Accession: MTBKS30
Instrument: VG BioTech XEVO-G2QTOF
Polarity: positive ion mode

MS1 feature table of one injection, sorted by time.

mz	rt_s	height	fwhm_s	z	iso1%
878.160	290	1.8e2	7	-	-
649.292	290	1.6e2	5	-	-
520.205	291	2.8e2	5	-	-
547.188	291	1.5e2	10	-	-
819.263	291	1.4e2	5	-	-
130.968	293	3.1e2	20	-	-
780.274	293	2.1e2	6	-	-
678.244	293	1.8e2	7	-	-
130.048	293	1.8e2	8	-	-
630.198	293	4.5e2	5	1	39
778.283	293	2.7e2	8	-	-
163.040	294	3.8e2	23	-	-
377.288	294	3.7e2	3	-	-
449.118	294	3.7e2	6	-	-
539.340	294	3.6e2	2	-	-
505.199	294	2.4e2	4	-	-
655.165	295	3.1e2	4	-	-
611.169	295	2.1e2	7	-	-
173.153	295	1.6e2	5	-	-
484.271	295	1.6e2	4	-	-
305.249	295	4.4e2	4	-	-
495.153	295	2.7e2	6	-	-
577.299	295	2.7e2	9	-	-
549.115	295	2.4e2	4	-	-
387.281	295	2.1e2	6	-	-
157.998	295	2.1e2	6	-	-
607.161	295	1.2e2	4	-	-
357.263	296	4.1e2	4	-	-
618.239	296	3.0e2	3	-	-
527.203	296	2.8e2	4	-	-
458.217	296	2.0e2	8	-	-
458.204	296	1.9e2	4	-	-
493.182	296	1.8e2	4	-	-
495.170	297	4.2e2	4	-	-
502.270	297	4.1e2	2	-	-
321.237	297	4.0e2	4	-	-
575.291	297	2.0e2	3	-	-
127.038	297	1.9e2	9	-	-
556.195	297	1.9e2	3	-	-
147.933	297	1.3e2	24	-	-
